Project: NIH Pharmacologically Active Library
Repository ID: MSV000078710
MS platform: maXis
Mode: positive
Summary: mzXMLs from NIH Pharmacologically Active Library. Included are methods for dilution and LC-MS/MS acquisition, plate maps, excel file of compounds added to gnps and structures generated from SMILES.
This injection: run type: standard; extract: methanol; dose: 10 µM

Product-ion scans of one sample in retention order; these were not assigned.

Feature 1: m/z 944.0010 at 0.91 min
strong (>30%): 943.9871
medium (5-30%): 411.9597 416.4599 424.9796 446.8812 511.4043 600.6656 612.0995 637.8566 651.7850 657.9171 677.9772 685.3925 726.9857 735.8347 779.1035 884.9404 941.4938

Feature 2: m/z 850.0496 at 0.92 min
strong (>30%): 807.9958
medium (5-30%): 173.9962 245.9305 246.9209 287.9428 319.9335 392.8491 432.9351 461.0036 472.9187 508.1508 543.9644 563.9344 563.9818 656.9577 675.9767 809.0316 810.0423

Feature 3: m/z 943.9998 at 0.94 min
strong (>30%): 943.9861
medium (5-30%): 206.0280 386.4692 436.8077 451.5004 498.4786 566.9448 620.7374 681.8336 735.3170 737.7368 810.6774 901.9969 903.0193 903.0731 923.0270 932.0464 942.3435

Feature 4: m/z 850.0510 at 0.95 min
strong (>30%): 675.9786 807.9985 808.9985
medium (5-30%): 218.9456 340.9438 460.9932 471.9803 490.8618 503.9516 522.5593 583.9890 676.9727 709.1521 767.6967 797.5444 809.9918 810.0372 811.0117

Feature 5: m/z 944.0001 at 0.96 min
strong (>30%): 183.7753 290.9973 341.2267 442.4831 486.8134 498.9999 508.0165 528.7880 563.9773 607.2053 630.4343 679.1027 713.9620 741.4009 756.4389 903.0312 932.8364 935.6652

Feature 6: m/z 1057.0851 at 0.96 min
strong (>30%): 136.0472 136.0756 521.1044 943.9819 944.9799
medium (5-30%): 361.9476 505.7985 603.7673 619.7410 677.9880 721.7046 782.4686 930.1030 945.0580 946.0001 995.9362 996.0019 1029.9343

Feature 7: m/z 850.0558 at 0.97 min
strong (>30%): 808.0047
medium (5-30%): 166.9647 175.9840 272.9130 299.9398 315.9484 319.9373 328.9784 338.9328 340.9180 543.9385 543.9710 563.9556 612.9372 790.6571 807.3430 808.1236 808.9987

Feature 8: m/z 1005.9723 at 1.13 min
strong (>30%): 290.8852 556.5012 1005.9614
medium (5-30%): 256.9250 468.8808 469.8854 510.5182 567.3475 573.7988 621.9378 697.9919 790.0247 846.9909 862.6614 865.3408 876.8953 944.9845 945.0273

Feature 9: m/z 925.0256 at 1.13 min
strong (>30%): 922.0123 923.0119
medium (5-30%): 321.9321 565.9636 677.9733 789.9883
weak (<5%): 250.9158

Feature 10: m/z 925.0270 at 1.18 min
strong (>30%): 922.0093 923.0143
medium (5-30%): 321.9303 677.9694 789.9846
weak (<5%): 565.9613 678.9708

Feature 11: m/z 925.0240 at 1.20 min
strong (>30%): 922.0088 923.0105
medium (5-30%): 677.9717 789.9843
weak (<5%): 565.9588

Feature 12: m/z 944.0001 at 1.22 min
strong (>30%): 395.0101 411.2008 489.4738 498.5110 647.1394 658.0247 668.1105 670.9532 679.4294 683.8410 739.6732 790.0081 799.9349 853.4152 881.9536 894.0405 914.9662
medium (5-30%): 434.4814

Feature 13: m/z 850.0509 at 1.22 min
strong (>30%): 808.0021
medium (5-30%): 173.0158 245.9338 414.0591 428.3097 452.9691 461.9337 475.9232 563.9821 675.9667 693.9620 693.9990 726.8788 769.9978 778.9263 808.0953 808.9898 812.8775

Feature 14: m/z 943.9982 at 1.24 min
strong (>30%): 229.0939 236.8799 358.1936 462.8068 497.7647 498.5110 502.9333 507.4919 565.9689 588.7940 626.8414 651.7651 658.9542 778.7540 803.9140 843.2764 901.9968 902.9714

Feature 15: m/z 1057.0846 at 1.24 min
strong (>30%): 136.0733 943.9926 944.9896
medium (5-30%): 158.9620 243.1110 250.1780 548.2127 650.6274 654.4303 695.5963 728.9676 842.4502 853.4327 881.9653 946.0189 949.9591 951.4626 995.9434

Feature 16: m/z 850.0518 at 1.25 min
strong (>30%): 808.0038 808.9778
medium (5-30%): 184.8020 266.9260 267.9968 297.9405 391.9544 451.9488 491.5190 543.7250 543.9388 583.9745 655.9790 675.9270 675.9816 802.6335 807.6993 809.0162

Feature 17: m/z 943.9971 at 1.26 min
strong (>30%): 943.9862 944.0010
medium (5-30%): 242.1470 256.8167 404.0405 430.8220 442.9690 445.0030 480.4714 498.4890 552.7377 571.1182 571.4892 594.7785 622.6878 705.0930 817.2985 922.0178

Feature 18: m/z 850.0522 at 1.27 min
strong (>30%): 808.0065
medium (5-30%): 175.9920 319.9374 339.9487 350.7856 359.9488 361.9515 460.9762 543.9691 561.9941 593.9245 605.6567 636.8975 675.9632 676.9677 808.9774 808.9971 809.0137

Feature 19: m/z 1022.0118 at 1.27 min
strong (>30%): 111.9159 468.9887 548.7955 800.0366 906.1981 943.7495 943.9882 945.0079
medium (5-30%): 304.9796 469.9806 499.5248 555.7740 614.7570 815.7346 922.0194 945.9825 983.9352 1001.9216

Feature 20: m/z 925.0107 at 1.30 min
strong (>30%): 922.0111 923.0129
medium (5-30%): 565.9627 677.9796 789.9897

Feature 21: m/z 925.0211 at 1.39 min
strong (>30%): 922.0081
medium (5-30%): 677.9774 789.9896 923.0128

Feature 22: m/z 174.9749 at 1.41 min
strong (>30%): 90.9016 106.9896 134.9445 136.9215 138.9518 162.0812 170.0495
medium (5-30%): 90.9604 156.9584

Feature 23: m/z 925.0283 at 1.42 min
strong (>30%): 922.0089 923.0124
medium (5-30%): 565.9645 677.9731 789.9958

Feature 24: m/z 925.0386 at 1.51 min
strong (>30%): 922.0121 923.0120
medium (5-30%): 453.9486 565.9641 677.9715 789.9866

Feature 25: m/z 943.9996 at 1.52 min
strong (>30%): 943.9965
medium (5-30%): 329.2494 336.9610 346.8826 424.8571 442.4834 451.4649 480.4760 507.5056 538.9697 617.7166 639.9301 672.6871 782.2019 810.9839 902.0871 926.5684 934.9537

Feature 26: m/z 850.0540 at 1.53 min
strong (>30%): 675.9629 807.9931 808.9809 809.0277
medium (5-30%): 167.9357 368.7573 449.9331 451.9467 454.8478 493.8475 541.9680 543.9636 544.9606 617.7562 677.0204 693.9967 695.9924 808.1016

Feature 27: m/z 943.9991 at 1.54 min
strong (>30%): 943.9956
medium (5-30%): 163.0328 401.2529 414.8413 451.4794 455.4846 498.4875 528.8339 545.8389 566.5659 588.6300 641.6579 673.9469 678.0608 691.2884 802.9778 903.0135 923.0273

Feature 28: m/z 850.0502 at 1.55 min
strong (>30%): 675.9705 808.0005
medium (5-30%): 90.9718 111.0333 238.9521 245.9464 339.9487 359.9437 431.9505 523.9981 532.1069 543.9526 563.9962 564.7340 597.8452 691.4140 809.0071 812.8380

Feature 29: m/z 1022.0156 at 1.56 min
strong (>30%): 943.9843 944.9871
medium (5-30%): 265.1763 374.8668 397.1729 565.9550 568.9370 619.8701 672.0726 767.7630 818.6532 872.0166 881.7292 921.9210 945.9755 947.8933 951.5857 1002.9487

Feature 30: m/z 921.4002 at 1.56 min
strong (>30%): 321.9289 565.9652 677.9736 789.9875
medium (5-30%): 175.9829 238.9601 250.9091 328.9691 350.9708 433.9420 453.9490 454.9366 543.9611 545.9607 566.9498 678.9784 790.9859 807.9857
